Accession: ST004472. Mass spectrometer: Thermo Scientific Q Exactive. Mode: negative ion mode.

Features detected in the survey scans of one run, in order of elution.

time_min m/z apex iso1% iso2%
2.83 85.029 2.6e5 - -
2.83 351.146 2.3e5 - -
2.83 201.113 2.0e5 - -
2.83 255.366 1.8e5 - -
2.83 803.494 1.6e5 - -
2.83 547.080 1.3e5 - -
2.83 228.204 1.3e5 - -
2.83 301.015 1.2e5 - -
2.83 82.978 1.2e5 - -
2.83 309.171 1.1e5 - -
2.83 78.941 1.1e5 - -
2.83 447.062 6.1e5 - -
2.83 449.173 6.0e5 - -
2.83 329.190 4.9e5 - -
2.83 76.970 2.7e5 - -
2.83 239.128 2.5e5 - -
2.83 473.546 2.2e5 - -
2.83 288.113 1.9e5 - -
2.83 472.880 1.6e5 - -
2.83 494.126 1.5e5 - -
2.83 191.107 1.5e5 - -
2.83 223.097 1.5e5 - -
2.83 190.948 1.3e5 - -
2.83 133.991 1.2e5 - -
2.83 293.139 1.1e5 - -
2.84 175.024 4.5e5 - -
2.84 403.269 4.1e5 24 -
2.84 333.228 3.7e5 - -
2.84 743.472 3.6e5 60 -
2.84 461.347 2.7e5 - -
2.84 457.186 2.6e5 - -
2.84 415.139 2.4e5 - -
2.84 149.060 2.3e5 - -
2.84 165.055 2.3e5 - -
2.84 113.024 2.2e5 - -
2.84 472.894 2.1e5 - -
2.84 225.007 1.9e5 - -
2.84 299.259 1.9e5 - -
2.84 577.374 1.8e5 - -
2.84 133.066 1.7e5 - -
2.84 455.315 1.5e5 - -
2.84 473.554 1.4e5 - -
2.84 431.315 1.3e5 - -
2.84 281.059 1.3e5 - -
2.84 327.254 1.3e5 - -
2.84 110.939 1.2e5 - -
2.84 182.046 1.2e5 - -
2.84 550.245 1.1e5 - -
2.84 213.186 1.1e5 - -
2.84 289.121 1.1e5 - -
2.84 568.173 1.1e5 - -
2.84 183.066 7.3e5 12 -
2.84 227.201 7.3e5 - -
2.84 488.247 6.1e5 37 -
2.84 459.201 2.7e5 - -
2.84 335.151 2.1e5 - -
2.84 215.165 2.0e5 - -
2.84 330.252 1.6e5 - -
2.84 202.051 1.6e5 - -
2.84 302.220 1.3e5 - -
2.84 356.157 1.2e5 - -
2.84 309.280 1.1e5 - -
2.84 455.220 1.1e5 - -
2.85 381.192 5.7e5 21 -
2.85 478.226 3.3e5 42 -
2.85 227.129 2.6e5 - -
2.85 253.123 2.4e5 - -
2.85 159.064 2.3e5 - -
2.85 178.844 2.2e5 - -
2.85 327.181 1.8e5 - -
2.85 99.045 1.7e5 - -
2.85 349.202 1.6e5 - -
2.85 476.191 1.5e5 - -
2.85 260.034 1.4e5 - -
2.85 95.980 1.3e5 - -
2.85 221.104 1.3e5 - -
2.85 506.189 1.2e5 - -
2.85 255.160 1.2e5 - -
2.85 429.285 1.1e5 - -
2.85 313.119 4.0e5 - -
2.85 283.155 1.8e5 - -
2.85 264.073 1.5e5 - -
2.85 118.030 1.4e5 - -
2.85 99.008 1.0e5 - -
2.86 533.217 3.6e5 - -
2.86 325.202 1.6e5 - -
2.86 269.212 1.3e5 - -
2.86 301.005 1.2e5 - -
2.86 221.082 1.2e5 - -
2.86 264.625 3.4e5 32 -
2.86 269.139 1.8e5 - -
2.86 421.260 1.1e5 - -
2.87 445.199 8.7e5 - -
2.87 162.056 3.5e5 - -
2.87 505.187 2.0e5 - -
2.87 155.071 1.8e5 - -
2.87 373.296 1.3e5 - -
2.87 365.196 1.2e5 - -
2.87 465.103 1.1e5 - -
2.87 434.320 3.9e5 - -
2.87 448.216 3.0e5 - -
2.87 492.278 1.7e5 - -
2.87 116.050 1.7e5 - -
2.87 209.118 1.5e5 - -
2.87 281.139 1.3e5 - -
2.87 534.220 1.2e5 - -
2.88 490.263 4.1e5 37 -
2.88 174.059 2.8e5 - -
2.88 462.232 2.7e5 42 -
2.88 193.123 1.5e5 - -
2.88 926.471 1.4e5 - -
2.88 94.030 1.1e5 - -
2.88 467.102 1.1e5 - -
2.88 460.216 3.8e5 34 -
2.88 331.191 2.4e5 - -
2.88 136.040 2.3e5 - -
2.88 241.108 1.8e5 - -
2.88 96.009 1.5e5 - -
2.88 513.899 1.5e5 - -
2.88 113.061 1.3e5 - -
2.88 448.174 1.2e5 - -
2.88 267.160 1.1e5 - -
2.89 313.238 6.5e5 21 -
2.89 255.009 5.1e5 - -
2.89 446.202 4.6e5 32 -
2.89 226.061 3.3e5 - -
2.89 464.247 2.6e5 33 -
2.89 173.118 1.3e5 - -
2.90 297.170 2.0e5 - -
2.90 325.166 1.6e5 - -
2.90 255.102 1.4e5 - -
2.90 461.751 1.3e5 - -
2.90 279.160 1.3e5 - -
2.90 511.897 1.1e5 - -
2.90 149.009 6.3e5 - -
2.90 513.910 4.4e5 - -
2.90 468.159 2.6e5 - -
2.90 704.295 2.1e5 34 -
2.90 317.175 1.9e5 - -
2.90 377.233 1.1e5 - -
2.91 270.617 6.4e5 - -
2.91 166.040 5.6e5 - -
2.91 514.648 4.2e5 - -
2.91 574.268 3.4e5 34 -
2.91 351.218 3.4e5 - -
2.91 389.530 3.3e5 - -
2.91 185.118 2.3e5 - -
2.91 462.196 1.5e5 - -
2.91 271.155 1.2e5 - -
2.91 503.338 1.2e5 - -
2.91 333.207 3.0e5 35 -
2.91 140.919 2.1e5 - -
2.91 461.249 2.1e5 - -
2.91 157.087 1.5e5 - -
2.91 112.985 1.2e5 - -
2.91 213.077 1.1e5 - -
2.92 271.625 8.5e5 35 -
2.92 514.656 4.9e5 - -
2.92 405.285 3.0e5 - -
2.92 513.922 2.8e5 - -
2.92 438.231 2.7e5 - -
2.92 211.097 2.1e5 - -
2.92 185.082 1.9e5 - -
2.92 389.052 1.9e5 - -
2.92 229.144 1.2e5 - -
2.92 265.144 1.1e5 - -
2.93 491.358 5.4e5 25 -
2.93 271.119 2.4e5 - -
2.93 287.150 2.3e5 - -
2.93 183.102 1.4e5 - -
2.93 544.257 1.2e5 - -
2.93 152.035 1.1e5 - -
2.93 510.253 1.1e5 - -
2.93 96.045 8.3e5 9 -
2.93 171.102 6.7e5 - -
2.93 361.223 2.4e5 - -
2.93 389.039 2.0e5 - -
2.93 116.080 1.8e5 - -
2.93 171.066 1.1e5 - -
2.93 397.114 1.1e5 - -
2.93 169.050 1.1e5 - -
2.93 329.233 1.0e5 - -
2.94 147.066 8.7e5 - -
2.94 241.039 6.1e5 - -
2.94 151.040 4.8e5 - -
2.94 135.045 3.8e5 - -
2.94 347.207 2.1e5 - -
2.94 127.076 1.6e5 - -
2.94 178.027 1.3e5 - -
2.94 136.016 1.3e5 - -
2.94 353.233 1.2e5 - -
2.94 209.045 5.0e5 - -
2.94 260.104 4.9e5 - -
2.94 479.373 2.8e5 39 -
2.94 357.061 2.6e5 - -
2.94 311.223 2.2e5 - -
2.94 199.097 1.6e5 - -
2.94 281.070 1.6e5 - -
2.94 338.120 1.4e5 - -
2.94 434.200 1.3e5 - -
